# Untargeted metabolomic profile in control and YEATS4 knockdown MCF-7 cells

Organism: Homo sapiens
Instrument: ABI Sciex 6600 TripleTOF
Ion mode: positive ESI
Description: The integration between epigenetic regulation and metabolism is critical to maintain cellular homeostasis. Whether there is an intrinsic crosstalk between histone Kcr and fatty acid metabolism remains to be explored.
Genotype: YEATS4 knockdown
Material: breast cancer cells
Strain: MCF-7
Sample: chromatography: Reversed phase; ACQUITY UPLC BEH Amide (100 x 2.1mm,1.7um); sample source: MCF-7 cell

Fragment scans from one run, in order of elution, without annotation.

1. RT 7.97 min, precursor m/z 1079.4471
72.8893 41
106.0552 41
184.0766 41
189.0888 41
201.1506 41
204.0933 41
370.3310 41
456.0388 41
516.2030 83
528.2236 41
585.4032 41
994.7447 83
1059.2852 207
1059.4315 999
1059.5825 606
1059.7197 686
1059.8662 124
1060.2230 83

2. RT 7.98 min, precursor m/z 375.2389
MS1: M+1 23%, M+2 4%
58.0670 45
60.0836 59
82.0678 27
84.0839 35
100.0792 513
110.0682 22
117.1071 346
127.0902 52
129.1087 22
141.1057 22
152.0753 34
169.1041 213
187.1151 91
228.1832 144
246.1987 94
257.1246 27
316.1688 27
375.2423 999

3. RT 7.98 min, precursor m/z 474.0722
58.0648 24
72.0196 24
74.0590 24
84.0826 49
97.0585 24
100.0778 153
109.0796 24
110.0653 24
117.1055 49
127.0886 49
169.0986 121
182.0800 73
228.1726 73
280.0431 49
375.2396 999
376.0922 73
376.2448 49
394.1055 73

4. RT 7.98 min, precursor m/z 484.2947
60.0444 28
70.0464 28
84.0839 28
127.0427 28
130.0541 28
131.0465 28
145.0375 28
147.9256 28
150.0871 28
177.0444 55
185.0886 55
199.0731 55
209.0195 55
231.0517 83
235.0292 55
351.2542 110
355.0917 138
484.2933 999

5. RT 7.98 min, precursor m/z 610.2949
70.0675 216
76.0276 108
143.0892 108
147.0705 216
148.0623 216
169.1370 216
177.8101 108
179.0491 108
184.0747 324
204.0953 216
208.1183 216
281.0694 324
355.0785 999
421.1018 216
484.3026 431
600.7977 216
601.2938 968
601.7867 216

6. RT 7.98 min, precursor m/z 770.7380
86.1024 383
120.0884 999
184.0824 383
221.0934 383
246.9799 383
276.1457 383
321.1360 383
355.0811 383
367.1466 383
375.2260 383
449.2009 575
514.9425 958
515.2774 383
515.6156 383
548.2747 575
549.2855 383
601.3007 383
673.1068 575

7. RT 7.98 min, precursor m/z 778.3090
70.0652 88
72.0852 88
86.0985 88
101.0728 88
102.0543 88
129.1071 88
148.0606 88
249.1225 88
406.1596 88
456.2008 88
484.1912 88
502.1989 132
514.9393 175
515.2774 88
535.2039 88
631.2500 219
772.4194 132
778.3128 999

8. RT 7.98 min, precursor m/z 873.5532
70.0675 26
184.0805 26
213.0947 13
231.0602 13
244.1456 26
367.1655 26
373.1898 13
392.3971 13
406.1738 26
422.7704 13
741.9707 26
768.0510 26
773.7128 26
778.3246 39
798.2464 26
803.4803 26
855.2181 26
873.5549 999

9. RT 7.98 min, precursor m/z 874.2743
70.0664 395
220.9952 132
226.1159 132
240.1392 263
248.1341 132
261.1015 132
317.2167 132
323.0933 263
325.0819 132
327.2139 132
344.1969 132
613.1722 263
724.1860 263
778.3834 263
799.2394 263
856.2458 263
868.6646 263
874.2820 999

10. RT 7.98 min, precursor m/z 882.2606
226.1666 200
244.1192 200
271.1127 200
286.7359 200
311.1833 200
331.7700 200
372.8749 200
373.1898 200
375.0273 200
550.1520 400
569.8260 400
738.2125 400
755.2404 999
856.2170 400
874.1449 999
874.2820 599
874.5521 994
874.6851 400

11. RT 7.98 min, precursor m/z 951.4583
167.8891 250
174.9972 250
183.0903 250
184.0805 250
262.1153 500
307.3673 250
310.0044 250
480.3180 500
527.2486 500
677.3137 500
784.3900 749
845.3950 999
882.0323 500
882.1868 500
882.5082 500
886.2906 500
897.4294 500
913.4353 999

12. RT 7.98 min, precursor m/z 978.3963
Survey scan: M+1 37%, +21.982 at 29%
184.0786 36
196.2142 18
198.8411 18
204.0912 54
248.1053 18
283.0709 18
292.1057 18
366.1483 72
415.1762 36
451.1809 90
528.2107 256
709.4030 36
816.3427 105
951.3298 36
951.7589 36
960.3846 36
964.8409 36
978.4033 999

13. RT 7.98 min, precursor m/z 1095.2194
179.1111 118
204.0852 118
208.1893 118
219.7726 118
285.8940 118
341.7270 118
359.9146 118
364.9955 118
369.3661 236
486.1290 118
528.2333 118
744.9558 118
768.4639 118
786.4539 118
802.4847 118
815.9653 118
978.2495 236
978.4033 999

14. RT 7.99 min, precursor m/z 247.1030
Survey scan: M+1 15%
84.0467 40
112.0426 27
119.0421 27
136.0667 999
148.0712 54
149.0767 40
174.0821 27
223.7682 27
226.7909 27
230.0769 27

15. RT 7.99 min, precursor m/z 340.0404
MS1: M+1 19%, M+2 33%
60.0347 26
71.0759 52
84.9614 26
86.0986 281
87.8878 26
104.1106 105
131.0499 52
136.0651 131
162.9531 52
183.1591 52
184.0808 52
184.9742 52
218.9279 79
236.9489 52
262.9515 999
280.9615 219
322.0312 232
340.0436 52

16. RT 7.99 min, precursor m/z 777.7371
44.0504 400
70.0641 400
72.0806 999
84.0480 799
86.0999 599
101.0715 799
171.1574 400
200.1098 400
240.1462 400
271.1501 400
282.1571 400
328.1735 400
329.1621 400
413.2205 400
469.2338 400
482.2674 400
756.0876 599
756.3969 599

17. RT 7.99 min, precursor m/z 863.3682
72.0866 324
609.3304 260
626.3491 260
652.0367 497
652.3561 472
675.7028 999
676.0353 799
708.7343 763
709.0635 659
709.3929 260
731.7367 324
737.7403 570
755.4193 697
755.7554 789
785.1000 563
785.4465 446
799.4831 324
848.9756 384

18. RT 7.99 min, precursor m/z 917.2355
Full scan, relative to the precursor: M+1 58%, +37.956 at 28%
611.1600 140
652.0223 140
676.0316 140
708.7305 140
709.0635 140
726.1628 281
731.7405 210
732.0751 210
738.0686 140
755.4232 140
785.0921 210
855.2236 999
899.2464 210
902.8448 210
903.0137 210
914.5118 210
914.6860 210
917.2465 759

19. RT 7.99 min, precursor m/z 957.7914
184.0808 333
212.1094 333
279.3267 333
299.8697 333
329.9223 333
468.2480 333
637.1403 666
755.1025 666
828.4064 666
855.2236 666
902.8406 666
903.1700 666
913.3986 666
914.4183 666
917.2508 999
917.4381 666
941.0341 666
952.1421 666

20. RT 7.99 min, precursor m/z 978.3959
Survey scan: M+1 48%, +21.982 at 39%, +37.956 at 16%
174.1378 15
184.0884 31
186.0845 15
204.0996 31
219.1359 15
222.0330 15
229.8041 15
356.1259 31
397.1503 31
415.1626 46
451.1876 77
475.2379 31
513.1877 31
528.2083 136
816.3160 46
958.0358 31
960.3688 31
978.4006 999

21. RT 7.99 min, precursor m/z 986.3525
226.1332 62
233.1289 62
281.1665 62
314.1310 62
323.3617 62
388.1417 62
407.1324 62
411.1918 62
415.1511 62
418.7410 62
446.0914 62
451.1667 187
857.9218 125
968.1455 125
968.3554 125
978.4006 391
978.5280 125
986.3557 999

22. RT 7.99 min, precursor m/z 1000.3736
142.0105 65
171.8881 65
184.0808 130
202.1407 65
259.1504 65
265.0866 65
267.9499 65
305.8200 65
408.9691 65
412.2355 65
427.8605 65
434.1392 65
625.1362 130
936.4828 130
947.9662 130
986.3601 130
986.5896 130
1000.3747 999

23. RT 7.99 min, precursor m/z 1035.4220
184.0789 105
196.0826 105
220.8389 105
238.9433 105
255.8488 105
263.8319 105
290.6908 105
326.2745 210
360.1552 105
439.5174 105
442.0578 105
967.6296 210
986.5411 210
1000.2191 210
1000.3613 315
1000.4680 210
1000.9348 210
1035.4094 999

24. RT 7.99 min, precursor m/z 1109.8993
184.0731 33
251.1433 17
254.8181 17
331.8012 17
332.7491 17
669.9067 33
670.4016 33
887.9874 33
963.0710 33
1035.2783 33
1035.4863 33
1096.9351 33
1106.6287 33
1106.7362 50
1107.0448 33
1107.1804 33
1107.4890 33
1109.9037 999

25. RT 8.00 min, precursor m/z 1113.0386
1109.5665 24
1109.7632 24
1109.8943 207
1110.0441 500
1110.1846 999
1110.3345 916
1110.4843 155
1110.6295 61
1110.7606 36
1113.0334 204

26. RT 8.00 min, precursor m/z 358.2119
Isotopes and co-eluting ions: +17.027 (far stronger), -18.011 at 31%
66.8860 250
69.0351 250
73.0671 250
81.0361 500
86.1012 250
109.0358 500
127.0492 999
136.0733 250
182.9651 250
183.1496 500
184.0770 749
197.9843 250
207.0112 500
211.1546 250
218.9383 250
221.8592 250
229.1696 500
323.0004 500

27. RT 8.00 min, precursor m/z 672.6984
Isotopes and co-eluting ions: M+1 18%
127.0492 55
130.0912 27
136.0847 55
146.1433 27
147.1218 27
169.0714 27
188.8244 27
203.8929 27
204.0956 27
220.9955 27
227.1127 55
260.2239 27
263.7566 27
266.7251 27
327.1051 27
460.7455 55
666.7060 82
672.6996 999

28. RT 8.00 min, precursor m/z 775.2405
177.0354 63
184.0827 63
213.1258 63
215.1164 63
226.0846 63
239.2128 63
274.0948 126
355.0897 126
484.1395 252
550.1497 315
667.0363 126
672.6887 690
673.0350 999
673.3777 126
691.1960 126
739.2336 189
757.2590 252
775.2394 314

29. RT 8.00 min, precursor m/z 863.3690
72.0830 284
200.1078 553
399.2199 284
652.0331 355
652.3705 355
675.7137 499
676.0463 600
708.7380 642
709.0748 455
731.7443 999
732.0865 284
737.7441 424
738.0762 355
755.4116 355
755.7554 446
775.2511 355
785.0921 355
848.9839 355

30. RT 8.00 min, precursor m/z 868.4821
72.0818 666
414.2153 666
442.3534 666
556.2946 666
652.0259 666
652.3669 666
675.7028 999
676.0536 999
678.8922 666
708.7268 666
737.3968 666
737.7441 666
738.0877 999
755.4077 666
755.7554 666
771.1089 666
785.1000 666
868.4838 999
